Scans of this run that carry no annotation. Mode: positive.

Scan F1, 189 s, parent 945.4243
204.0858 100
186.0760 22
138.0527 21
168.0638 16
205.0866 15
216.1387 14
675.8192 14
373.1063 13
570.2117 13
206.0910 12

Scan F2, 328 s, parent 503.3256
260.1642 100
244.1676 75
245.1702 27
261.1613 17
171.0175 11
387.8940 10
97.0276 10
146.9549 10
207.1535 10
164.9834 10

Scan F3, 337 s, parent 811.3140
425.1368 100
426.1389 32
427.1359 28
409.1548 14
457.1273 14
559.1750 12
645.1127 12
227.9235 12
265.1941 11
624.7818 10

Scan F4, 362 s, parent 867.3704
453.1684 100
454.1762 30
455.1697 13
437.1855 6
438.2029 5
456.1758 5

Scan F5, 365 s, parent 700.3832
286.1802 100
287.1802 29
184.0741 17
569.0847 6
129.1050 5
437.1869 4
286.0926 4

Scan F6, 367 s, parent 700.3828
286.1802 100
287.1839 44
184.0729 21
437.1961 13
438.1960 8
125.0002 7
197.8532 7
245.1482 7
539.7493 7
225.0067 6

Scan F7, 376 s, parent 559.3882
272.1995 100
288.1953 71
270.1848 22
273.2042 15
271.1833 8
272.2439 7
97.0043 7
289.2026 7
287.8221 7
55.0544 6

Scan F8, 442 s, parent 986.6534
482.3244 100
341.3059 44
483.3275 28
342.3034 15
464.3127 14
484.3276 10
365.2876 9
421.2760 8
504.3018 6
527.3194 5

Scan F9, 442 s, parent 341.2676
264.2677 100
265.2693 27
95.0741 18
252.2680 15
263.1167 15
79.9043 14
153.1223 14
124.9959 14
255.0188 14
300.2839 13

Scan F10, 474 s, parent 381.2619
379.3098 100
182.0817 17
195.0946 16
287.2385 15
106.0637 12
114.0645 12
130.0644 10
379.4214 10
209.1093 10
200.9858 9

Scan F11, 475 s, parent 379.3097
379.3106 100
184.0708 27
182.0824 18
210.9704 14
101.0693 13
353.6527 13
183.0834 12
265.1645 12
119.1017 12
343.2299 12

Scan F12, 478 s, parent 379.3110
379.3103 100
182.0828 52
184.0745 20
202.0045 17
377.4300 17
121.0688 17
176.0662 15
81.0706 15
182.1208 15
172.2154 14

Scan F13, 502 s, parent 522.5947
522.5971 100
184.0713 23
383.3500 19
348.3541 14
367.3740 13
372.3619 13
286.2395 13
442.3188 12
360.3466 11
384.3520 11

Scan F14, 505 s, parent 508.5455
508.5453 100
451.3377 12
452.3491 9
284.2947 8
143.0916 7
242.2920 6
164.1092 6
225.1055 6
285.2957 5
228.1159 5

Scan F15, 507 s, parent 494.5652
494.5631 100
133.0860 25
93.0687 16
209.1675 14
243.2786 14
270.2750 14
252.0533 14
177.1163 14
421.3401 14
195.1174 13

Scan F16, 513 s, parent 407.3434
407.3388 100
184.0747 23
264.2656 20
265.2673 15
86.0945 13
190.0163 9
331.2565 8
126.0044 8
139.0280 8
177.1201 7

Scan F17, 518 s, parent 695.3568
659.2876 100
637.3072 77
551.5048 49
638.3051 47
581.2416 44
582.2443 34
552.5049 29
525.1813 26
313.2720 19
393.0821 15

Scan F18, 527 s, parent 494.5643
494.5659 100
104.1117 10
404.7920 9
467.4145 9
284.2986 9
348.1089 9
450.9262 9
256.2710 8
133.0996 8
184.0711 8

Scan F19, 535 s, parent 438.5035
438.5018 100
242.2878 17
195.0864 16
199.0030 16
217.1127 15
99.0827 15
287.1276 15
313.1659 14
419.3258 14
145.9975 13

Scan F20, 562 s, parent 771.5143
184.0729 100
195.0028 78
633.5961 15
577.5286 13
629.5753 12
600.5168 12
578.5221 11
627.5418 10
79.0573 10
125.0694 10

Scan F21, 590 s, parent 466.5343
466.5358 100
242.2818 10
172.0853 7
405.2962 7
111.1160 7
137.1317 7
184.0738 7
376.3347 6
316.1653 6
180.0053 6

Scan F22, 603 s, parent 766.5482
184.0733 100
578.5170 33
577.5189 29
185.0766 27
313.2758 18
260.1632 18
194.9996 16
763.6237 13
261.1631 13
625.5220 13

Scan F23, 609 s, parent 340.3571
340.3567 100
184.0740 26
264.2660 19
109.0740 15
188.0681 14
281.0936 13
183.0909 13
296.2912 12
147.0805 12
175.0664 12

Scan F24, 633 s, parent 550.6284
550.6207 100
264.2629 40
363.1738 33
497.2825 32
534.5581 23
364.1688 21
282.2597 21
197.1329 20
101.0736 20
320.3075 20

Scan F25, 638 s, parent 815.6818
184.0728 100
264.2680 55
634.6163 20
796.6705 17
185.0742 16
596.4072 15
616.6007 14
618.6176 13
739.5623 13
635.6093 13

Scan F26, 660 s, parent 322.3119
322.3109 100
138.0928 16
110.0564 14
97.0533 9
104.0066 9
93.0670 8
229.0721 7
213.1019 7
263.1175 7
306.1555 7

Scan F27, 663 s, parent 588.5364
588.5413 100
147.0159 37
111.1206 17
131.0896 17
360.3629 16
585.5845 16
291.1276 16
255.2357 15
313.2736 15
499.9737 15

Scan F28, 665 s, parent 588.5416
588.5467 100
95.0800 14
114.0631 13
128.0755 13
149.1350 12
333.3278 12
466.5317 12
119.0830 12
586.3018 12
475.3102 11

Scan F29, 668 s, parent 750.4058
709.3783 100
711.3783 40
710.3835 38
712.3771 15
748.4841 11
747.5045 10
272.1613 10
164.0110 10
616.5495 9
93.0657 8

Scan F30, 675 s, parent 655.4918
655.4877 100
241.1843 16
321.8859 15
205.0397 15
133.0815 14
264.2599 14
165.1628 14
179.0707 14
591.4476 13
335.2606 13

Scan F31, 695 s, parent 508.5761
508.5797 100
256.2621 20
282.3118 16
254.2803 13
284.2929 12
492.5487 12
176.0630 12
469.3838 11
493.5519 11
505.5141 10

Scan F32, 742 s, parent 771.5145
195.0024 100
771.5115 26
196.0062 17
487.3575 13
95.0872 12
271.2427 11
86.0970 11
750.4948 11
499.4782 11
392.3821 11

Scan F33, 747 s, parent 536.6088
264.2693 100
282.2766 20
536.6122 15
265.2714 14
252.2704 13
283.2829 7
254.2815 6
495.5290 4
492.5468 4

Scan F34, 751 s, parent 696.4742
560.4987 100
561.5006 34
694.6198 17
562.5071 10
118.9283 9
172.1397 8
120.9595 8
87.0421 8
501.1585 7
176.0636 7

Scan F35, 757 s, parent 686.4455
560.5024 100
561.5039 65
297.1547 18
449.4662 13
562.5118 12
413.0658 11
184.2146 11
573.2292 10
101.0577 10
686.4396 10

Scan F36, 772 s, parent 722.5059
685.4318 100
184.0736 15
605.5546 13
719.5771 11
578.5148 10
542.4922 10
719.5319 9
393.3668 9
686.4368 9
666.4773 8

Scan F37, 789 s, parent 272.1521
230.1408 100
148.0871 94
104.0532 28
189.1121 25
107.0583 25
231.1256 21
175.0659 19
123.0879 19
214.1246 18
121.0650 16

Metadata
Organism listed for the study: Homo sapiens
MS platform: maXis
Study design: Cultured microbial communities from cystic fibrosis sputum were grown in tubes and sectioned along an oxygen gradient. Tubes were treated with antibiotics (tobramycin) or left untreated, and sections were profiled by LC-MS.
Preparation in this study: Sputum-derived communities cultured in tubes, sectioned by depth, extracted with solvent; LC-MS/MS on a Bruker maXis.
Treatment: untreated
Material: sputum culture section
Dataset: 3D WinCF Tubes
Accession: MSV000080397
